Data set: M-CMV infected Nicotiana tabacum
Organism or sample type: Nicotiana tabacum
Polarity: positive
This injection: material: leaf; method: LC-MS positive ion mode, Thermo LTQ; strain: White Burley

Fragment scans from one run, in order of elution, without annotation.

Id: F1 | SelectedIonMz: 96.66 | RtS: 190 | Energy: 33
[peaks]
68.90  1.12
96.83  100.00

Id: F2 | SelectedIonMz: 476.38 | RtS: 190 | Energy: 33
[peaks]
439.02  6.29
459.39  100.00
460.67  4.69

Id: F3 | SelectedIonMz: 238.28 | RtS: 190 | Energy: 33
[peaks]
95.99  35.82
107.95  3.62
109.90  36.84
192.12  6.65
202.14  6.74
203.19  3.41
220.10  100.00
221.23  16.85

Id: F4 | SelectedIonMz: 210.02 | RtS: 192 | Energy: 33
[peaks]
133.95  11.13
134.95  7.02
135.98  5.92
163.28  5.91
164.00  8.06
177.15  16.20
177.95  100.00
181.17  3.39
182.15  3.57
191.16  20.54
192.50  35.30
193.17  43.41
195.62  5.31

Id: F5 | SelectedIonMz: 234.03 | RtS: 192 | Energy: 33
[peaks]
217.13  100.00

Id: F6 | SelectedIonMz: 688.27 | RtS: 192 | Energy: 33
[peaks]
494.31  40.82
526.32  100.00
656.25  8.61

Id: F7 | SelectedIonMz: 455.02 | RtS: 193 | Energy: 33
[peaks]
239.11  100.00

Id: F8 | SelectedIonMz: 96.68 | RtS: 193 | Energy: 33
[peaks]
69.10  1.05
96.93  100.00

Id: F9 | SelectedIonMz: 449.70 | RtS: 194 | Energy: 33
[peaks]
317.25  21.41
335.28  25.59
359.04  24.40
367.78  100.00
368.59  98.73
369.52  21.04
389.30  19.95
403.03  29.44
404.07  56.05
411.24  36.06
412.08  35.18
416.78  42.99
418.41  46.24
421.39  21.42
430.53  41.92
431.45  46.14
432.30  47.22
433.39  55.18
435.93  32.57
439.36  44.80
440.25  63.23
441.04  21.78

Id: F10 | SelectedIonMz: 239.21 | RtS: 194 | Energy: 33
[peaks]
87.97  10.57
104.98  9.69
109.01  6.66
117.03  8.52
133.02  12.81
151.07  6.62
163.90  10.28
175.98  7.51
177.16  48.90
179.18  10.21
183.23  9.43
187.17  7.70
193.04  17.77
194.22  15.61
196.95  67.87
203.02  22.77
206.02  12.41
207.05  40.55
211.14  12.23
220.28  47.39
221.07  100.00
222.15  41.94

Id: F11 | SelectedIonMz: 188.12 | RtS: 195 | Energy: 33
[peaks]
170.06  100.00

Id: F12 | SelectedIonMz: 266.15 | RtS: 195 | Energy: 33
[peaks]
231.03  100.00

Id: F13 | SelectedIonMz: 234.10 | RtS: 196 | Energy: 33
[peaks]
217.04  100.00

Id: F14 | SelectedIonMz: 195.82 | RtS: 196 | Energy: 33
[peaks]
162.93  11.81
163.81  100.00
177.16  5.19
178.09  4.29
181.76  4.64

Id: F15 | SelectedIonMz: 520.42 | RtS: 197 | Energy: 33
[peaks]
503.41  100.00
504.46  3.62

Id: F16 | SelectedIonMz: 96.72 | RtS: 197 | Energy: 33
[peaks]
68.94  0.55
96.95  100.00

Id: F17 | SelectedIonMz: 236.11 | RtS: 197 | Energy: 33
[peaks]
158.94  100.00
218.17  4.44
218.97  9.69

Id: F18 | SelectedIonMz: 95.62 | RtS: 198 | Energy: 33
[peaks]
94.88  93.51
95.97  100.00

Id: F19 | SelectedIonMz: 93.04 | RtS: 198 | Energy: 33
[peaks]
60.90  1.43
74.58  2.12
84.88  0.99
93.03  100.00

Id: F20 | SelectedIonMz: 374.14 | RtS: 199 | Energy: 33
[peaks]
126.97  34.20
171.08  6.15
174.93  4.33
189.13  5.45
194.96  13.50
199.02  11.09
217.07  19.62
230.25  3.47
230.96  18.55
235.14  7.19
242.07  21.13
248.27  12.04
249.05  14.28
266.03  9.32
303.30  12.92
320.43  3.39
321.11  56.20
338.18  10.52
339.02  100.00
355.23  3.84
356.33  7.07
357.24  4.64

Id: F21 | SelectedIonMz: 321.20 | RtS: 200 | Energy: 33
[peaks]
182.01  100.00
302.12  6.14
303.11  18.85

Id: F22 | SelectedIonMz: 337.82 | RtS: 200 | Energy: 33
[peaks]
122.02  15.84
205.27  17.47
206.05  20.87
223.96  14.40
235.96  29.49
261.22  11.48
270.86  20.13
275.29  14.98
290.06  29.69
291.23  17.36
294.34  18.76
301.30  61.23
302.20  14.62
303.33  15.55
304.84  59.62
306.00  20.03
308.23  14.23
319.00  56.74
320.17  100.00
321.18  71.63
322.69  28.66
328.48  11.28

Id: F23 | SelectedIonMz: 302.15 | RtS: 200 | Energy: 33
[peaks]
145.01  3.03
162.79  10.02
231.18  5.03
249.16  4.75
267.01  3.34
285.00  100.00

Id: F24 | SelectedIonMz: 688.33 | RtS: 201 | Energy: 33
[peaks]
494.39  89.11
526.18  100.00
656.27  31.54

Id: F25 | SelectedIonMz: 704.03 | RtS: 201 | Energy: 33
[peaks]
492.12  3.05
524.23  39.79
542.31  4.28
686.16  100.00
687.49  3.85

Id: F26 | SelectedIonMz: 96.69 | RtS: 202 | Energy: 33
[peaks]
69.04  0.70
96.89  100.00

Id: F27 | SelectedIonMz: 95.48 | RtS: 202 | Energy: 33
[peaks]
94.92  87.11
95.86  100.00

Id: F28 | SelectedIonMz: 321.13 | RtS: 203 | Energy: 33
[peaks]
164.00  3.87
182.04  100.00
302.96  12.66

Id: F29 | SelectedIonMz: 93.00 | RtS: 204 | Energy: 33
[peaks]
64.02  1.36
73.90  1.42
74.93  1.07
91.27  3.16
93.10  100.00

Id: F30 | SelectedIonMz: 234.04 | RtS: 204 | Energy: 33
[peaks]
217.02  100.00

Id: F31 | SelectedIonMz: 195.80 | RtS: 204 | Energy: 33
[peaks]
163.20  18.51
163.99  100.00
176.98  28.49
178.01  7.40
179.02  3.02
181.69  5.02

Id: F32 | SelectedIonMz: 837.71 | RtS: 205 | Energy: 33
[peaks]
334.42  3.18
391.44  34.25
392.41  8.73
552.34  3.49
609.48  47.19
610.54  15.82
675.66  10.11
676.84  5.80
754.49  91.99
755.62  38.60
779.94  8.06
780.58  100.00
781.57  43.87
794.65  24.85
795.69  10.08
806.55  7.15
807.49  3.49
819.62  6.40

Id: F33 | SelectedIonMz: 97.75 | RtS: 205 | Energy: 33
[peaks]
54.86  2.44
68.86  2.64
97.87  100.00

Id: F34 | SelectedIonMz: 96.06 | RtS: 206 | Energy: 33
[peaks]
66.90  0.27
95.82  100.00

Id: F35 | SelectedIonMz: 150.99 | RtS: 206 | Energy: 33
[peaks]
122.99  100.00
123.92  9.26
150.96  24.98

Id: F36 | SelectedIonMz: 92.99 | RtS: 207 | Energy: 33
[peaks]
60.90  4.75
74.93  1.55
90.68  1.43
92.88  100.00

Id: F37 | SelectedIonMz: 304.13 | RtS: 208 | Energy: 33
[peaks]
199.15  22.75
257.13  7.56
258.18  3.08
285.10  26.83
286.17  22.88
286.88  100.00

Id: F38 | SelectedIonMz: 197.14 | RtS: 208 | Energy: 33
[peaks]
135.12  48.85
161.02  11.51
163.91  34.33
164.81  3.55
178.96  100.00

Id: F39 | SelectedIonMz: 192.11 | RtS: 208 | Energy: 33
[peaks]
174.90  100.00

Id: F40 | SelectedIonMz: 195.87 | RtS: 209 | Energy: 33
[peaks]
163.15  17.65
163.93  100.00
177.10  4.35
178.03  4.18
181.85  5.23

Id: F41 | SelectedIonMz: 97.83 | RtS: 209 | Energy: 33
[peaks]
68.82  2.06
97.91  100.00

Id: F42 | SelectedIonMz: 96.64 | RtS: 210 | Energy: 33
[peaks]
54.92  0.98
96.86  100.00

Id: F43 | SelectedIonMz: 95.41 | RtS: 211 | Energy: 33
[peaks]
93.90  100.00

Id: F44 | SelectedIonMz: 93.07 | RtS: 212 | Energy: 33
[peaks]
60.77  1.98
74.92  0.79
93.07  100.00

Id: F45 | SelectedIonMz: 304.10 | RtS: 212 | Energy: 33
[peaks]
199.17  16.88
285.21  4.93
286.02  6.76
286.80  100.00

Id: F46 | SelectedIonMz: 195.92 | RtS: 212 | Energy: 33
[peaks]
162.93  12.16
163.90  100.00
177.17  4.05
178.09  4.04
181.63  5.17

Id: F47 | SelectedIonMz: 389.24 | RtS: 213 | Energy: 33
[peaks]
312.37  9.98
313.29  100.00
314.25  26.93
324.35  4.12
325.36  42.09
326.38  19.97
342.33  3.09
343.25  14.25
344.33  7.12
370.61  9.14
371.38  72.75
372.31  30.79

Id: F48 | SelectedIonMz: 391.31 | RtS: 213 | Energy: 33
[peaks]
148.98  3.17
313.27  35.45
314.21  81.25
315.19  13.29
325.41  6.40
326.37  43.38
327.35  9.58
344.30  19.90
345.37  4.99
372.29  100.00
373.29  26.32
374.34  3.08

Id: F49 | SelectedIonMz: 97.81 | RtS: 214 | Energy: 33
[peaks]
69.05  1.74
70.05  1.03
97.98  100.00

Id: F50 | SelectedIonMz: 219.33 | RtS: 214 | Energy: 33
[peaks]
69.87  4.86
87.86  22.09
101.94  17.63
106.05  19.53
174.14  4.03
200.13  100.00
201.22  13.85

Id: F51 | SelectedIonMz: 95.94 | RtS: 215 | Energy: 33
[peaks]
67.89  0.24
95.78  100.00

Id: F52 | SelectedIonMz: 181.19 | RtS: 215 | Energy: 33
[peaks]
133.04  59.03
134.05  100.00
135.08  32.42
136.01  3.48
162.00  3.75

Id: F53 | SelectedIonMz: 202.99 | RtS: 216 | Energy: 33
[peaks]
158.12  3.25
159.15  100.00
160.09  3.63
175.27  5.02
185.24  13.81

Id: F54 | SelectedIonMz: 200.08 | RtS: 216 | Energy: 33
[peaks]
181.11  5.17
182.13  100.00
183.15  7.64

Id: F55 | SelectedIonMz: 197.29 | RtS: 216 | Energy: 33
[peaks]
85.86  3.73
99.93  27.08
135.95  4.06
136.84  3.98
139.01  3.41
139.99  3.09
151.07  12.35
152.23  9.88
155.17  3.21
163.14  71.00
163.98  61.67
165.09  30.35
166.02  5.08
168.14  10.45
178.11  16.98
179.00  37.94
180.05  39.77
181.13  100.00

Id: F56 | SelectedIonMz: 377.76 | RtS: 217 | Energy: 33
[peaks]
197.06  7.36
227.15  11.16
246.83  17.07
263.29  9.30
270.37  8.95
283.12  7.62
314.24  22.69
315.41  9.47
319.28  7.48
320.58  8.58
331.15  7.18
333.25  52.29
334.27  22.19
343.42  8.65
344.45  7.64
345.38  13.32
346.40  22.92
348.57  7.41
358.31  18.77
359.21  48.97
360.35  100.00
361.31  7.92

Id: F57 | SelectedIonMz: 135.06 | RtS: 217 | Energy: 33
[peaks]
89.02  3.29
135.05  100.00

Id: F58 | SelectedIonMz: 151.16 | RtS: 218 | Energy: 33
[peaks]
122.11  13.39
122.99  100.00
124.15  13.54
151.09  32.45

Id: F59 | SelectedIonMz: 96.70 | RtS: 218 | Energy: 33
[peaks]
95.80  86.77
96.89  100.00

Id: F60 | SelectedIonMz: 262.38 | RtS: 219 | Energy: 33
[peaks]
200.24  100.00
201.24  12.28
244.27  11.82
